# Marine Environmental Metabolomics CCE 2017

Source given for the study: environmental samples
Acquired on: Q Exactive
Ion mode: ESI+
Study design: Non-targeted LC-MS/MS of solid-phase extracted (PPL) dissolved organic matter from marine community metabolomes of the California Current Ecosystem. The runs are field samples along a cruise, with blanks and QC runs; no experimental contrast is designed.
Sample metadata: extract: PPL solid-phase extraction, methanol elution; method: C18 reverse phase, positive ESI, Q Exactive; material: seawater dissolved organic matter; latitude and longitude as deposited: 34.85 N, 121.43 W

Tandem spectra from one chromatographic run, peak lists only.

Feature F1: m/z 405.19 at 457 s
mass:107.0858 RelativeIntensity:1216
mass:133.1015 RelativeIntensity:1444
mass:157.1013 RelativeIntensity:1628
mass:159.0807 RelativeIntensity:1363
mass:171.1172 RelativeIntensity:1414
mass:183.1168 RelativeIntensity:1346
mass:197.1330 RelativeIntensity:1275
mass:225.1282 RelativeIntensity:1687
mass:253.1232 RelativeIntensity:1357
mass:267.1383 RelativeIntensity:1375
mass:281.1537 RelativeIntensity:1920
mass:285.1119 RelativeIntensity:1294
mass:285.1485 RelativeIntensity:1562
mass:295.1330 RelativeIntensity:1466
mass:299.1284 RelativeIntensity:1253
mass:299.1641 RelativeIntensity:1490
mass:309.1489 RelativeIntensity:1296
mass:313.1426 RelativeIntensity:1292
mass:313.1796 RelativeIntensity:1236
mass:327.1595 RelativeIntensity:2523
mass:341.1779 RelativeIntensity:1498
mass:345.1708 RelativeIntensity:1761
mass:355.1553 RelativeIntensity:1432
mass:359.1864 RelativeIntensity:1518
mass:369.1700 RelativeIntensity:1204
mass:373.1658 RelativeIntensity:2201
mass:387.1801 RelativeIntensity:2612
mass:405.1914 RelativeIntensity:9999

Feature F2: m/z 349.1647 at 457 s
mass:135.0804 RelativeIntensity:1454
mass:143.0858 RelativeIntensity:1516
mass:145.1016 RelativeIntensity:1600
mass:157.1015 RelativeIntensity:1826
mass:159.1170 RelativeIntensity:1516
mass:171.1168 RelativeIntensity:1645
mass:173.0961 RelativeIntensity:1490
mass:183.1171 RelativeIntensity:1741
mass:187.1118 RelativeIntensity:1485
mass:197.1329 RelativeIntensity:1698
mass:211.1119 RelativeIntensity:1548
mass:215.1068 RelativeIntensity:2109
mass:225.1278 RelativeIntensity:2259
mass:229.1225 RelativeIntensity:2727
mass:243.1376 RelativeIntensity:2707
mass:253.1234 RelativeIntensity:1465
mass:257.1173 RelativeIntensity:1914
mass:257.1540 RelativeIntensity:1887
mass:271.1330 RelativeIntensity:3447
mass:271.1691 RelativeIntensity:1571
mass:285.1480 RelativeIntensity:2353
mass:285.1848 RelativeIntensity:1617
mass:289.1434 RelativeIntensity:2595
mass:303.1587 RelativeIntensity:2318
mass:317.1387 RelativeIntensity:2593
mass:331.1539 RelativeIntensity:2807
mass:331.1906 RelativeIntensity:3117
mass:349.1639 RelativeIntensity:9999

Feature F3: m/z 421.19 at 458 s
mass:93.0701 RelativeIntensity:956
mass:107.0856 RelativeIntensity:978
mass:147.0810 RelativeIntensity:1020
mass:157.1020 RelativeIntensity:1074
mass:159.1172 RelativeIntensity:933
mass:171.1178 RelativeIntensity:960
mass:197.0968 RelativeIntensity:962
mass:227.1081 RelativeIntensity:984
mass:237.1289 RelativeIntensity:1110
mass:241.1237 RelativeIntensity:1163
mass:255.1393 RelativeIntensity:1137
mass:265.1226 RelativeIntensity:923
mass:269.1180 RelativeIntensity:962
mass:269.1533 RelativeIntensity:1007
mass:283.1330 RelativeIntensity:1360
mass:297.1478 RelativeIntensity:1206
mass:301.1432 RelativeIntensity:1156
mass:311.1272 RelativeIntensity:1012
mass:315.1599 RelativeIntensity:1267
mass:325.1430 RelativeIntensity:1199
mass:329.1393 RelativeIntensity:1372
mass:343.1543 RelativeIntensity:1827
mass:343.1921 RelativeIntensity:954
mass:361.1662 RelativeIntensity:923
mass:371.1498 RelativeIntensity:958
mass:389.1589 RelativeIntensity:1548
mass:403.1723 RelativeIntensity:1772
mass:421.1847 RelativeIntensity:9999

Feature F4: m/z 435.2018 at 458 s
mass:81.0702 RelativeIntensity:2562
mass:93.0700 RelativeIntensity:2186
mass:107.0858 RelativeIntensity:1979
mass:119.0857 RelativeIntensity:1684
mass:132.0118 RelativeIntensity:1813
mass:133.1013 RelativeIntensity:2515
mass:145.1014 RelativeIntensity:1930
mass:157.1015 RelativeIntensity:1684
mass:161.0961 RelativeIntensity:3133
mass:185.0971 RelativeIntensity:1645
mass:188.0014 RelativeIntensity:2376
mass:211.1120 RelativeIntensity:1855
mass:223.1129 RelativeIntensity:1618
mass:227.1072 RelativeIntensity:1625
mass:237.1283 RelativeIntensity:1669
mass:241.1226 RelativeIntensity:1678
mass:269.1535 RelativeIntensity:1621
mass:283.1326 RelativeIntensity:2516
mass:292.1005 RelativeIntensity:3151
mass:297.1483 RelativeIntensity:2134
mass:311.1637 RelativeIntensity:2213
mass:325.1430 RelativeIntensity:1831
mass:339.1602 RelativeIntensity:2083
mass:357.1706 RelativeIntensity:3253
mass:385.1638 RelativeIntensity:1894
mass:403.1780 RelativeIntensity:2423
mass:417.1917 RelativeIntensity:2560
mass:435.2071 RelativeIntensity:9999

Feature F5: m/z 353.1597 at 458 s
mass:119.0857 RelativeIntensity:2575
mass:145.1016 RelativeIntensity:2331
mass:159.1167 RelativeIntensity:2394
mass:161.0962 RelativeIntensity:2068
mass:173.0961 RelativeIntensity:3239
mass:175.1111 RelativeIntensity:2054
mass:187.1119 RelativeIntensity:3227
mass:191.1064 RelativeIntensity:2032
mass:201.0913 RelativeIntensity:3379
mass:201.1283 RelativeIntensity:2242
mass:215.1068 RelativeIntensity:4008
mass:219.1025 RelativeIntensity:2176
mass:229.1227 RelativeIntensity:2917
mass:233.1175 RelativeIntensity:3330
mass:243.1016 RelativeIntensity:3266
mass:247.1329 RelativeIntensity:3340
mass:257.1170 RelativeIntensity:2320
mass:257.1543 RelativeIntensity:1994
mass:261.1129 RelativeIntensity:3506
mass:275.1283 RelativeIntensity:4372
mass:275.1636 RelativeIntensity:2110
mass:293.1388 RelativeIntensity:3086
mass:303.1224 RelativeIntensity:2480
mass:303.1590 RelativeIntensity:2427
mass:321.1331 RelativeIntensity:4772
mass:335.1488 RelativeIntensity:2668
mass:335.1874 RelativeIntensity:2428
mass:353.1591 RelativeIntensity:9999

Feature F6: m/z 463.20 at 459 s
mass:93.0700 RelativeIntensity:759
mass:95.0857 RelativeIntensity:663
mass:107.0855 RelativeIntensity:768
mass:109.0649 RelativeIntensity:660
mass:119.0858 RelativeIntensity:684
mass:131.0855 RelativeIntensity:706
mass:133.1015 RelativeIntensity:856
mass:145.1013 RelativeIntensity:635
mass:149.0966 RelativeIntensity:672
mass:159.1171 RelativeIntensity:801
mass:165.0916 RelativeIntensity:631
mass:169.1017 RelativeIntensity:619
mass:173.0966 RelativeIntensity:660
mass:177.0909 RelativeIntensity:660
mass:183.1172 RelativeIntensity:745
mass:203.1074 RelativeIntensity:620
mass:211.1119 RelativeIntensity:653
mass:215.1064 RelativeIntensity:673
mass:279.1378 RelativeIntensity:745
mass:297.1491 RelativeIntensity:878
mass:325.1434 RelativeIntensity:825
mass:339.1590 RelativeIntensity:813
mass:385.1616 RelativeIntensity:1027
mass:427.3043 RelativeIntensity:1611
mass:431.1669 RelativeIntensity:939
mass:445.1800 RelativeIntensity:1060
mass:447.3476 RelativeIntensity:763
mass:463.1958 RelativeIntensity:9999

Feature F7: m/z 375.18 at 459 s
mass:119.0857 RelativeIntensity:1209
mass:133.1014 RelativeIntensity:997
mass:157.1020 RelativeIntensity:1129
mass:161.0963 RelativeIntensity:1116
mass:169.1013 RelativeIntensity:1142
mass:183.1174 RelativeIntensity:1057
mass:199.1113 RelativeIntensity:1195
mass:209.1326 RelativeIntensity:1131
mass:223.1121 RelativeIntensity:974
mass:235.1330 RelativeIntensity:979
mass:241.1223 RelativeIntensity:1043
mass:255.1009 RelativeIntensity:977
mass:255.1393 RelativeIntensity:1560
mass:269.1532 RelativeIntensity:1498
mass:279.1374 RelativeIntensity:995
mass:283.1334 RelativeIntensity:1191
mass:283.1697 RelativeIntensity:1107
mass:297.1483 RelativeIntensity:2066
mass:301.1436 RelativeIntensity:961
mass:311.1635 RelativeIntensity:1496
mass:315.1588 RelativeIntensity:1469
mass:325.1432 RelativeIntensity:1323
mass:329.1752 RelativeIntensity:1566
mass:343.1190 RelativeIntensity:1148
mass:343.1566 RelativeIntensity:1327
mass:357.1697 RelativeIntensity:2928
mass:357.2076 RelativeIntensity:1043
mass:375.1796 RelativeIntensity:9999

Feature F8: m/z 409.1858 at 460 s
mass:109.0647 RelativeIntensity:1678
mass:145.1016 RelativeIntensity:1724
mass:157.1012 RelativeIntensity:2170
mass:173.0966 RelativeIntensity:2468
mass:183.1171 RelativeIntensity:1681
mass:211.1121 RelativeIntensity:2413
mass:215.1079 RelativeIntensity:2256
mass:225.1288 RelativeIntensity:2233
mass:229.1229 RelativeIntensity:2811
mass:243.1385 RelativeIntensity:2292
mass:253.1222 RelativeIntensity:2299
mass:257.1163 RelativeIntensity:2512
mass:267.1381 RelativeIntensity:1775
mass:271.1327 RelativeIntensity:3387
mass:285.1118 RelativeIntensity:1958
mass:285.1477 RelativeIntensity:2517
mass:289.1438 RelativeIntensity:1724
mass:299.1277 RelativeIntensity:3557
mass:303.1590 RelativeIntensity:2354
mass:313.1429 RelativeIntensity:2421
mass:317.1385 RelativeIntensity:2569
mass:331.1542 RelativeIntensity:3840
mass:335.1483 RelativeIntensity:2013
mass:345.1697 RelativeIntensity:2066
mass:359.1484 RelativeIntensity:2629
mass:377.1596 RelativeIntensity:2646
mass:391.1735 RelativeIntensity:2849
mass:409.1864 RelativeIntensity:9999

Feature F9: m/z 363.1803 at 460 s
mass:157.1014 RelativeIntensity:2039
mass:169.1008 RelativeIntensity:1650
mass:171.1170 RelativeIntensity:1814
mass:183.1167 RelativeIntensity:2190
mass:187.1118 RelativeIntensity:1765
mass:197.1329 RelativeIntensity:1751
mass:199.1120 RelativeIntensity:1771
mass:211.1123 RelativeIntensity:1596
mass:215.1071 RelativeIntensity:2132
mass:225.1274 RelativeIntensity:2087
mass:229.1218 RelativeIntensity:2201
mass:239.1432 RelativeIntensity:1670
mass:243.1012 RelativeIntensity:1789
mass:243.1385 RelativeIntensity:2442
mass:257.1188 RelativeIntensity:1626
mass:257.1538 RelativeIntensity:3104
mass:267.1382 RelativeIntensity:2371
mass:271.1693 RelativeIntensity:2109
mass:285.1484 RelativeIntensity:4417
mass:299.1638 RelativeIntensity:3371
mass:303.1226 RelativeIntensity:1961
mass:303.1587 RelativeIntensity:3291
mass:313.1429 RelativeIntensity:2778
mass:317.1753 RelativeIntensity:3233
mass:327.1595 RelativeIntensity:1938
mass:331.1543 RelativeIntensity:2798
mass:345.1703 RelativeIntensity:5069
mass:363.1802 RelativeIntensity:9999

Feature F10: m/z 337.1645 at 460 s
mass:97.0285 RelativeIntensity:2962
mass:119.0857 RelativeIntensity:1235
mass:151.0755 RelativeIntensity:4122
mass:157.1012 RelativeIntensity:1299
mass:161.0965 RelativeIntensity:1504
mass:171.1171 RelativeIntensity:1581
mass:175.1119 RelativeIntensity:1643
mass:189.0912 RelativeIntensity:1218
mass:189.1275 RelativeIntensity:2046
mass:199.1114 RelativeIntensity:1314
mass:207.1381 RelativeIntensity:2161
mass:213.1279 RelativeIntensity:1353
mass:217.1226 RelativeIntensity:2309
mass:231.1016 RelativeIntensity:1217
mass:231.1384 RelativeIntensity:1767
mass:235.1330 RelativeIntensity:9999
mass:245.1174 RelativeIntensity:1394
mass:245.1542 RelativeIntensity:1218
mass:259.1328 RelativeIntensity:2308
mass:273.1483 RelativeIntensity:1278
mass:277.1436 RelativeIntensity:1681
mass:287.1272 RelativeIntensity:1332
mass:291.1590 RelativeIntensity:1530
mass:305.1374 RelativeIntensity:1823
mass:305.1744 RelativeIntensity:1547
mass:319.1536 RelativeIntensity:2247
mass:319.1907 RelativeIntensity:1236
mass:337.1628 RelativeIntensity:5253

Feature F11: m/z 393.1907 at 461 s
mass:109.0648 RelativeIntensity:2125
mass:157.1015 RelativeIntensity:2104
mass:171.1166 RelativeIntensity:2108
mass:213.0914 RelativeIntensity:2524
mass:213.1277 RelativeIntensity:2047
mass:227.1072 RelativeIntensity:2390
mass:227.1427 RelativeIntensity:2258
mass:241.1229 RelativeIntensity:2980
mass:255.1010 RelativeIntensity:2163
mass:255.1376 RelativeIntensity:3531
mass:269.1541 RelativeIntensity:3033
mass:273.1131 RelativeIntensity:2049
mass:273.1487 RelativeIntensity:2560
mass:283.1329 RelativeIntensity:3009
mass:287.1273 RelativeIntensity:2036
mass:287.1596 RelativeIntensity:2214
mass:297.1483 RelativeIntensity:3122
mass:301.1438 RelativeIntensity:2464
mass:315.1223 RelativeIntensity:2090
mass:315.1589 RelativeIntensity:3997
mass:319.1538 RelativeIntensity:2301
mass:329.1746 RelativeIntensity:2378
mass:343.1545 RelativeIntensity:3846
mass:347.1865 RelativeIntensity:2261
mass:361.1251 RelativeIntensity:2694
mass:361.1644 RelativeIntensity:3139
mass:375.1805 RelativeIntensity:3557
mass:393.1913 RelativeIntensity:9999

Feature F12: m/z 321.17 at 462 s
mass:133.1010 RelativeIntensity:1030
mass:143.0857 RelativeIntensity:966
mass:145.1012 RelativeIntensity:1244
mass:157.1010 RelativeIntensity:1107
mass:159.1170 RelativeIntensity:1333
mass:171.1169 RelativeIntensity:1153
mass:173.0965 RelativeIntensity:1440
mass:173.1331 RelativeIntensity:1310
mass:187.1115 RelativeIntensity:1614
mass:189.0911 RelativeIntensity:996
mass:201.0912 RelativeIntensity:1809
mass:201.1275 RelativeIntensity:1484
mass:215.1074 RelativeIntensity:1824
mass:215.1427 RelativeIntensity:1125
mass:217.1224 RelativeIntensity:1197
mass:229.1227 RelativeIntensity:1378
mass:243.1016 RelativeIntensity:1715
mass:243.1381 RelativeIntensity:2023
mass:257.1533 RelativeIntensity:1625
mass:261.1115 RelativeIntensity:1085
mass:261.1494 RelativeIntensity:2082
mass:275.1641 RelativeIntensity:1560
mass:285.1483 RelativeIntensity:1225
mass:289.1074 RelativeIntensity:1922
mass:289.1439 RelativeIntensity:1297
mass:303.1589 RelativeIntensity:3078
mass:303.1950 RelativeIntensity:1014
mass:321.1683 RelativeIntensity:9999

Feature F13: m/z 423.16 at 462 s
mass:109.0650 RelativeIntensity:1025
mass:119.0855 RelativeIntensity:971
mass:145.1019 RelativeIntensity:1043
mass:157.1018 RelativeIntensity:1037
mass:173.0955 RelativeIntensity:1000
mass:197.0969 RelativeIntensity:954
mass:225.1284 RelativeIntensity:1130
mass:229.1234 RelativeIntensity:1056
mass:239.1078 RelativeIntensity:978
mass:241.1229 RelativeIntensity:962
mass:253.1235 RelativeIntensity:1053
mass:257.1178 RelativeIntensity:1062
mass:257.1532 RelativeIntensity:1086
mass:271.1334 RelativeIntensity:1044
mass:285.1124 RelativeIntensity:1136
mass:285.1487 RelativeIntensity:1489
mass:299.1639 RelativeIntensity:1096
mass:313.1427 RelativeIntensity:1206
mass:317.1733 RelativeIntensity:1027
mass:327.1590 RelativeIntensity:1498
mass:345.1337 RelativeIntensity:1051
mass:345.1710 RelativeIntensity:1478
mass:373.1654 RelativeIntensity:1694
mass:387.1802 RelativeIntensity:1164
mass:391.1315 RelativeIntensity:1246
mass:391.1796 RelativeIntensity:1372
mass:405.1924 RelativeIntensity:1244
mass:423.1574 RelativeIntensity:9999

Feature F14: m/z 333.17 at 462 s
mass:119.0857 RelativeIntensity:1526
mass:145.1012 RelativeIntensity:1514
mass:157.1011 RelativeIntensity:1742
mass:159.1168 RelativeIntensity:1385
mass:171.1171 RelativeIntensity:1859
mass:173.0963 RelativeIntensity:1966
mass:183.1163 RelativeIntensity:1366
mass:185.0963 RelativeIntensity:1517
mass:185.1326 RelativeIntensity:1974
mass:187.1118 RelativeIntensity:1362
mass:199.1124 RelativeIntensity:1443
mass:213.0907 RelativeIntensity:1421
mass:213.1269 RelativeIntensity:1568
mass:227.1070 RelativeIntensity:1979
mass:227.1429 RelativeIntensity:1997
mass:241.1223 RelativeIntensity:1554
mass:245.1535 RelativeIntensity:1363
mass:255.1005 RelativeIntensity:1360
mass:255.1381 RelativeIntensity:2644
mass:259.1319 RelativeIntensity:1412
mass:269.1539 RelativeIntensity:2148
mass:273.1126 RelativeIntensity:1815
mass:273.1486 RelativeIntensity:2683
mass:287.1638 RelativeIntensity:2844
mass:301.1436 RelativeIntensity:1802
mass:315.1585 RelativeIntensity:3801
mass:315.1956 RelativeIntensity:2265
mass:333.1686 RelativeIntensity:9999

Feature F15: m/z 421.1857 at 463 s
mass:107.0855 RelativeIntensity:753
mass:173.0962 RelativeIntensity:744
mass:199.1119 RelativeIntensity:770
mass:201.0913 RelativeIntensity:782
mass:203.1065 RelativeIntensity:751
mass:223.1120 RelativeIntensity:781
mass:237.1287 RelativeIntensity:899
mass:241.1218 RelativeIntensity:793
mass:255.1384 RelativeIntensity:941
mass:269.1176 RelativeIntensity:983
mass:283.1328 RelativeIntensity:1186
mass:283.1687 RelativeIntensity:818
mass:297.1485 RelativeIntensity:1169
mass:301.1433 RelativeIntensity:887
mass:311.1271 RelativeIntensity:1005
mass:311.1639 RelativeIntensity:820
mass:315.1583 RelativeIntensity:936
mass:325.1429 RelativeIntensity:1060
mass:329.1382 RelativeIntensity:981
mass:329.1750 RelativeIntensity:832
mass:343.1544 RelativeIntensity:1468
mass:361.1655 RelativeIntensity:969
mass:371.1472 RelativeIntensity:872
mass:385.2056 RelativeIntensity:908
mass:389.1588 RelativeIntensity:1511
mass:403.1686 RelativeIntensity:1079
mass:403.2138 RelativeIntensity:792
mass:421.1844 RelativeIntensity:9999

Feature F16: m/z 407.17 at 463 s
mass:107.0860 RelativeIntensity:747
mass:157.1013 RelativeIntensity:821
mass:173.0960 RelativeIntensity:801
mass:213.1278 RelativeIntensity:886
mass:227.1068 RelativeIntensity:936
mass:241.1222 RelativeIntensity:1112
mass:255.1378 RelativeIntensity:882
mass:269.1171 RelativeIntensity:1256
mass:269.1512 RelativeIntensity:972
mass:273.1122 RelativeIntensity:745
mass:283.1382 RelativeIntensity:853
mass:283.1661 RelativeIntensity:927
mass:287.1279 RelativeIntensity:988
mass:301.1432 RelativeIntensity:912
mass:311.1269 RelativeIntensity:925
mass:311.1645 RelativeIntensity:825
mass:315.1285 RelativeIntensity:833
mass:315.1588 RelativeIntensity:807
mass:329.1380 RelativeIntensity:1362
mass:329.1751 RelativeIntensity:983
mass:343.1896 RelativeIntensity:770
mass:347.1495 RelativeIntensity:836
mass:357.1718 RelativeIntensity:749
mass:371.1869 RelativeIntensity:1000
mass:375.1421 RelativeIntensity:1548
mass:389.1507 RelativeIntensity:1085
mass:389.2033 RelativeIntensity:1077
mass:407.1681 RelativeIntensity:9999

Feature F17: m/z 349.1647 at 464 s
mass:107.0857 RelativeIntensity:1420
mass:119.0857 RelativeIntensity:1614
mass:145.1008 RelativeIntensity:1437
mass:151.0759 RelativeIntensity:1628
mass:157.1014 RelativeIntensity:1733
mass:161.0962 RelativeIntensity:1478
mass:171.1172 RelativeIntensity:1504
mass:173.0961 RelativeIntensity:1687
mass:183.1171 RelativeIntensity:1629
mass:187.1120 RelativeIntensity:1582
mass:197.1333 RelativeIntensity:1460
mass:211.1125 RelativeIntensity:1885
mass:213.1273 RelativeIntensity:1373
mass:215.1074 RelativeIntensity:2079
mass:225.1273 RelativeIntensity:1485
mass:229.1227 RelativeIntensity:2174
mass:243.1383 RelativeIntensity:2445
mass:257.1172 RelativeIntensity:2202
mass:271.1333 RelativeIntensity:2971
mass:271.1690 RelativeIntensity:1637
mass:285.1487 RelativeIntensity:2164
mass:289.1434 RelativeIntensity:2409
mass:303.1592 RelativeIntensity:2115
mass:313.1427 RelativeIntensity:1525
mass:317.1381 RelativeIntensity:2481
mass:331.1537 RelativeIntensity:3195
mass:331.1907 RelativeIntensity:3303
mass:349.1639 RelativeIntensity:9999

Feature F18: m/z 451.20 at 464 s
mass:109.0649 RelativeIntensity:1367
mass:119.0858 RelativeIntensity:1609
mass:123.0805 RelativeIntensity:1371
mass:135.0804 RelativeIntensity:1372
mass:147.0804 RelativeIntensity:1659
mass:157.1016 RelativeIntensity:1329
mass:173.0961 RelativeIntensity:1368
mass:189.0915 RelativeIntensity:1203
mass:205.0855 RelativeIntensity:1343
mass:239.1068 RelativeIntensity:1243
mass:241.1232 RelativeIntensity:1238
mass:257.1179 RelativeIntensity:1225
mass:267.1382 RelativeIntensity:1363
mass:271.1325 RelativeIntensity:1254
mass:285.1480 RelativeIntensity:1170
mass:295.1323 RelativeIntensity:1417
mass:313.1429 RelativeIntensity:1980
mass:323.1276 RelativeIntensity:1194
mass:331.1541 RelativeIntensity:1260
mass:341.1379 RelativeIntensity:1489
mass:355.1537 RelativeIntensity:1167
mass:359.1490 RelativeIntensity:1220
mass:373.1636 RelativeIntensity:1688
mass:401.1596 RelativeIntensity:1301
mass:419.1732 RelativeIntensity:1847
mass:433.1830 RelativeIntensity:1372
mass:447.3463 RelativeIntensity:1421
mass:451.2044 RelativeIntensity:9999

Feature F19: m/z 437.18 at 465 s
mass:107.0858 RelativeIntensity:772
mass:159.0808 RelativeIntensity:754
mass:165.0912 RelativeIntensity:721
mass:177.0910 RelativeIntensity:721
mass:185.0964 RelativeIntensity:792
mass:211.1137 RelativeIntensity:801
mass:213.1280 RelativeIntensity:735
mass:225.1279 RelativeIntensity:759
mass:227.1075 RelativeIntensity:740
mass:243.1019 RelativeIntensity:751
mass:253.1227 RelativeIntensity:726
mass:257.1167 RelativeIntensity:831
mass:267.1368 RelativeIntensity:764
mass:271.1324 RelativeIntensity:1054
mass:281.1168 RelativeIntensity:848
mass:285.1114 RelativeIntensity:737
mass:285.1485 RelativeIntensity:729
mass:299.1274 RelativeIntensity:875
mass:299.1638 RelativeIntensity:810
mass:327.1228 RelativeIntensity:769
mass:341.1756 RelativeIntensity:735
mass:345.1338 RelativeIntensity:812
mass:359.1483 RelativeIntensity:999
mass:359.1870 RelativeIntensity:734
mass:377.1589 RelativeIntensity:726
mass:405.1508 RelativeIntensity:1256
mass:419.1671 RelativeIntensity:758
mass:437.1792 RelativeIntensity:9999

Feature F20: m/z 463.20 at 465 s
mass:95.0493 RelativeIntensity:669
mass:95.0857 RelativeIntensity:576
mass:105.0701 RelativeIntensity:693
mass:119.0860 RelativeIntensity:595
mass:121.1013 RelativeIntensity:662
mass:133.1013 RelativeIntensity:733
mass:135.0810 RelativeIntensity:645
mass:145.1015 RelativeIntensity:563
mass:161.0968 RelativeIntensity:604
mass:173.0962 RelativeIntensity:539
mass:175.0758 RelativeIntensity:632
mass:187.1116 RelativeIntensity:566
mass:189.0910 RelativeIntensity:574
mass:269.1171 RelativeIntensity:600
mass:307.1322 RelativeIntensity:690
mass:311.1270 RelativeIntensity:606
mass:325.1436 RelativeIntensity:759
mass:325.1801 RelativeIntensity:539
mass:365.2671 RelativeIntensity:912
mass:367.1553 RelativeIntensity:571
mass:371.1498 RelativeIntensity:680
mass:385.1639 RelativeIntensity:659
mass:399.1813 RelativeIntensity:543
mass:413.1584 RelativeIntensity:584
mass:431.1701 RelativeIntensity:1068
mass:445.1810 RelativeIntensity:590
mass:447.3491 RelativeIntensity:711
mass:463.1950 RelativeIntensity:9999

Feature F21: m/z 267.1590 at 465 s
mass:93.0702 RelativeIntensity:1792
mass:95.0857 RelativeIntensity:1867
mass:97.0648 RelativeIntensity:2971
mass:107.0856 RelativeIntensity:1789
mass:119.0856 RelativeIntensity:2624
mass:121.1013 RelativeIntensity:1820
mass:123.0806 RelativeIntensity:1710
mass:133.1014 RelativeIntensity:2202
mass:147.0804 RelativeIntensity:2944
mass:147.1169 RelativeIntensity:1672
mass:151.0756 RelativeIntensity:2027
mass:151.1116 RelativeIntensity:1632
mass:161.0959 RelativeIntensity:2132
mass:161.1326 RelativeIntensity:1800
mass:165.0911 RelativeIntensity:3361
mass:175.0757 RelativeIntensity:2254
mass:175.1120 RelativeIntensity:1940
mass:189.0914 RelativeIntensity:1896
mass:189.1275 RelativeIntensity:4611
mass:193.0857 RelativeIntensity:1644
mass:193.1224 RelativeIntensity:3535
mass:207.1014 RelativeIntensity:3239
mass:207.1382 RelativeIntensity:9589
mass:217.1225 RelativeIntensity:4162
mass:235.0977 RelativeIntensity:1806
mass:235.1330 RelativeIntensity:9999
mass:249.1484 RelativeIntensity:3601
mass:267.1594 RelativeIntensity:9506

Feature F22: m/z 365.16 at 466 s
mass:157.1013 RelativeIntensity:1082
mass:171.1173 RelativeIntensity:982
mass:185.0964 RelativeIntensity:914
mass:199.1115 RelativeIntensity:869
mass:203.1068 RelativeIntensity:878
mass:213.0918 RelativeIntensity:887
mass:217.1224 RelativeIntensity:939
mass:227.1070 RelativeIntensity:904
mass:231.1019 RelativeIntensity:898
mass:231.1382 RelativeIntensity:872
mass:241.1236 RelativeIntensity:891
mass:245.1170 RelativeIntensity:1232
mass:259.1333 RelativeIntensity:1097
mass:259.1683 RelativeIntensity:872
mass:269.1534 RelativeIntensity:937
mass:273.1128 RelativeIntensity:879
mass:273.1483 RelativeIntensity:894
mass:287.1274 RelativeIntensity:1387
mass:287.1636 RelativeIntensity:1431
mass:301.1788 RelativeIntensity:935
mass:305.1382 RelativeIntensity:1489
mass:315.1584 RelativeIntensity:1067
mass:319.1541 RelativeIntensity:914
mass:329.1747 RelativeIntensity:911
mass:333.1314 RelativeIntensity:1058
mass:347.1479 RelativeIntensity:917
mass:347.1866 RelativeIntensity:1233
mass:365.1573 RelativeIntensity:9999

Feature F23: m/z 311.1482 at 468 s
mass:91.0543 RelativeIntensity:860
mass:107.0855 RelativeIntensity:455
mass:115.0390 RelativeIntensity:576
mass:119.0855 RelativeIntensity:409
mass:131.0856 RelativeIntensity:813
mass:133.1012 RelativeIntensity:889
mass:135.0804 RelativeIntensity:495
mass:145.1013 RelativeIntensity:565
mass:149.0961 RelativeIntensity:860
mass:159.0806 RelativeIntensity:1286
mass:161.0959 RelativeIntensity:513
mass:163.0754 RelativeIntensity:1771
mass:173.0963 RelativeIntensity:1106
mass:175.1118 RelativeIntensity:731
mass:177.0911 RelativeIntensity:2805
mass:179.1066 RelativeIntensity:1227
mass:187.0754 RelativeIntensity:847
mass:191.1067 RelativeIntensity:1424
mass:201.0912 RelativeIntensity:1155
mass:205.0861 RelativeIntensity:9999
mass:205.1218 RelativeIntensity:426
mass:209.1174 RelativeIntensity:2025
mass:219.1019 RelativeIntensity:2275
mass:233.1173 RelativeIntensity:773
mass:247.0965 RelativeIntensity:2810
mass:251.1276 RelativeIntensity:3388
mass:279.1225 RelativeIntensity:1499
mass:311.1452 RelativeIntensity:1083

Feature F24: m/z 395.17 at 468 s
mass:173.0962 RelativeIntensity:1407
mass:187.1119 RelativeIntensity:1472
mass:197.0961 RelativeIntensity:1355
mass:215.1067 RelativeIntensity:2287
mass:229.1220 RelativeIntensity:2578
mass:239.1075 RelativeIntensity:1482
mass:243.1011 RelativeIntensity:2068
mass:243.1380 RelativeIntensity:1605
mass:257.1169 RelativeIntensity:2210
mass:257.1541 RelativeIntensity:1715
mass:271.1323 RelativeIntensity:1606
mass:275.1276 RelativeIntensity:1586
mass:285.1117 RelativeIntensity:2035
mass:285.1480 RelativeIntensity:1661
mass:289.1431 RelativeIntensity:1566
mass:299.1274 RelativeIntensity:1587
mass:299.1635 RelativeIntensity:1723
mass:303.1223 RelativeIntensity:2308
mass:303.1583 RelativeIntensity:1604
mass:317.1382 RelativeIntensity:2654
mass:317.1753 RelativeIntensity:1947
mass:335.1482 RelativeIntensity:2212
mass:345.1358 RelativeIntensity:1677
mass:345.1668 RelativeIntensity:1548
mass:359.1861 RelativeIntensity:1609
mass:363.1429 RelativeIntensity:3791
mass:363.1826 RelativeIntensity:1346
mass:395.1679 RelativeIntensity:9999

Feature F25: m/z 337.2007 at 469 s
mass:97.0285 RelativeIntensity:2396
mass:119.0856 RelativeIntensity:515
mass:129.0549 RelativeIntensity:655
mass:151.0755 RelativeIntensity:2951
mass:157.1013 RelativeIntensity:456
mass:161.0964 RelativeIntensity:677
mass:171.1171 RelativeIntensity:667
mass:175.1119 RelativeIntensity:715
mass:189.1275 RelativeIntensity:1208
mass:199.1119 RelativeIntensity:493
mass:203.1063 RelativeIntensity:583
mass:207.1380 RelativeIntensity:1549
mass:213.1277 RelativeIntensity:491
mass:217.1224 RelativeIntensity:959
mass:231.1019 RelativeIntensity:477
mass:231.1382 RelativeIntensity:751
mass:235.1329 RelativeIntensity:8676
mass:245.1165 RelativeIntensity:507
mass:249.1109 RelativeIntensity:485
mass:259.1331 RelativeIntensity:892
mass:277.1431 RelativeIntensity:559
mass:287.1273 RelativeIntensity:521
mass:287.1636 RelativeIntensity:457
mass:305.1376 RelativeIntensity:779
mass:305.1747 RelativeIntensity:936
mass:319.1537 RelativeIntensity:639
mass:319.1900 RelativeIntensity:592
mass:337.2008 RelativeIntensity:9999

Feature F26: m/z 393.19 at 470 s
mass:135.0807 RelativeIntensity:3048
mass:145.1011 RelativeIntensity:3070
mass:157.1012 RelativeIntensity:3126
mass:171.1169 RelativeIntensity:3467
mass:173.0963 RelativeIntensity:3080
mass:187.1122 RelativeIntensity:2985
mass:199.1125 RelativeIntensity:2798
mass:213.0912 RelativeIntensity:3037
mass:213.1281 RelativeIntensity:2817
mass:227.1075 RelativeIntensity:3121
mass:227.1431 RelativeIntensity:2886
mass:241.1234 RelativeIntensity:3430
mass:255.1383 RelativeIntensity:4650
mass:259.1326 RelativeIntensity:2927
mass:269.1535 RelativeIntensity:4853
mass:273.1488 RelativeIntensity:3080
mass:283.1323 RelativeIntensity:3251
mass:287.1639 RelativeIntensity:3337
mass:297.1488 RelativeIntensity:3724
mass:301.1429 RelativeIntensity:3087
mass:315.1588 RelativeIntensity:6049
mass:329.1749 RelativeIntensity:3311
mass:333.1698 RelativeIntensity:3963
mass:343.1552 RelativeIntensity:4624
mass:361.1269 RelativeIntensity:3234
mass:361.1649 RelativeIntensity:4784
mass:375.1803 RelativeIntensity:5500
mass:393.1914 RelativeIntensity:9999

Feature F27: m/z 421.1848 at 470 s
mass:107.0855 RelativeIntensity:1054
mass:119.0856 RelativeIntensity:895
mass:121.1016 RelativeIntensity:870
mass:161.0963 RelativeIntensity:815
mass:203.1065 RelativeIntensity:831
mass:227.1079 RelativeIntensity:961
mass:229.1228 RelativeIntensity:811
mass:241.1225 RelativeIntensity:920
mass:255.1009 RelativeIntensity:870
mass:255.1377 RelativeIntensity:995
mass:269.1194 RelativeIntensity:1052
mass:269.1524 RelativeIntensity:1025
mass:283.1326 RelativeIntensity:1632
mass:283.1687 RelativeIntensity:965
mass:297.1487 RelativeIntensity:1015
mass:301.1442 RelativeIntensity:882
mass:311.1271 RelativeIntensity:1288
mass:315.1589 RelativeIntensity:1087
mass:325.1433 RelativeIntensity:1092
mass:329.1390 RelativeIntensity:1055
mass:329.1759 RelativeIntensity:831
mass:343.1545 RelativeIntensity:1865
mass:361.1653 RelativeIntensity:1269
mass:371.1465 RelativeIntensity:1069
mass:389.1590 RelativeIntensity:1780
mass:389.2052 RelativeIntensity:1629
mass:403.1711 RelativeIntensity:1255
mass:421.1842 RelativeIntensity:9999

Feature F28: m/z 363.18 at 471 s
mass:83.0494 RelativeIntensity:3620
mass:119.0855 RelativeIntensity:1664
mass:157.1015 RelativeIntensity:2131
mass:159.1168 RelativeIntensity:1610
mass:169.1012 RelativeIntensity:1614
mass:171.1168 RelativeIntensity:1956
mass:183.1163 RelativeIntensity:1619
mass:185.1321 RelativeIntensity:1724
mass:197.1328 RelativeIntensity:1874
mass:225.1276 RelativeIntensity:2462
mass:229.1224 RelativeIntensity:1995
mass:239.1432 RelativeIntensity:1779
mass:243.1383 RelativeIntensity:2729
mass:257.1173 RelativeIntensity:2052
mass:257.1535 RelativeIntensity:2632
mass:267.1381 RelativeIntensity:1808
mass:271.1332 RelativeIntensity:2481
mass:271.1675 RelativeIntensity:1648
mass:285.1485 RelativeIntensity:3786
mass:299.1641 RelativeIntensity:2651
mass:303.1228 RelativeIntensity:2090
mass:303.1587 RelativeIntensity:2711
mass:313.1425 RelativeIntensity:2230
mass:317.1745 RelativeIntensity:2258
mass:327.1591 RelativeIntensity:2195
mass:331.1537 RelativeIntensity:3351
mass:345.1702 RelativeIntensity:4372
mass:363.1790 RelativeIntensity:9999

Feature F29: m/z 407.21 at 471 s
mass:107.0858 RelativeIntensity:4596
mass:119.0855 RelativeIntensity:4600
mass:171.1170 RelativeIntensity:4827
mass:173.0960 RelativeIntensity:5109
mass:199.1117 RelativeIntensity:5207
mass:213.1279 RelativeIntensity:4471
mass:227.1083 RelativeIntensity:5692
mass:241.1229 RelativeIntensity:5599
mass:255.1017 RelativeIntensity:4706
mass:255.1379 RelativeIntensity:4984
mass:269.1171 RelativeIntensity:5865
mass:269.1525 RelativeIntensity:5755
mass:283.1367 RelativeIntensity:5501
mass:283.1638 RelativeIntensity:5685
mass:287.1267 RelativeIntensity:4937
mass:297.1109 RelativeIntensity:4659
mass:297.1479 RelativeIntensity:4643
mass:301.1425 RelativeIntensity:5418
mass:311.1262 RelativeIntensity:4757
mass:311.1633 RelativeIntensity:5943
mass:315.1220 RelativeIntensity:6385
mass:329.1378 RelativeIntensity:6609
mass:329.1744 RelativeIntensity:4839
mass:347.1493 RelativeIntensity:5822
mass:375.1407 RelativeIntensity:7771
mass:389.1513 RelativeIntensity:4812
mass:389.2007 RelativeIntensity:4855
mass:407.2071 RelativeIntensity:9999

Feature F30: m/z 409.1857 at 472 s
mass:107.0855 RelativeIntensity:2162
mass:145.1012 RelativeIntensity:2664
mass:171.1166 RelativeIntensity:2597
mass:173.0965 RelativeIntensity:2336
mass:187.1127 RelativeIntensity:2065
mass:201.0912 RelativeIntensity:2084
mass:211.1122 RelativeIntensity:2753
mass:215.1076 RelativeIntensity:2908
mass:225.1282 RelativeIntensity:2647
mass:229.1224 RelativeIntensity:2953
mass:243.1025 RelativeIntensity:2206
mass:243.1380 RelativeIntensity:2404
mass:257.1174 RelativeIntensity:2431
mass:271.1332 RelativeIntensity:3793
mass:285.1127 RelativeIntensity:2061
mass:285.1482 RelativeIntensity:2401
mass:289.1436 RelativeIntensity:2251
mass:299.1276 RelativeIntensity:4156
mass:303.1593 RelativeIntensity:2494
mass:313.1427 RelativeIntensity:3190
mass:317.1388 RelativeIntensity:2503
mass:331.1540 RelativeIntensity:4468
mass:345.1703 RelativeIntensity:2226
mass:349.1652 RelativeIntensity:2389
mass:359.1490 RelativeIntensity:2351
mass:377.1601 RelativeIntensity:3915
mass:391.1743 RelativeIntensity:3197
mass:409.1868 RelativeIntensity:9999
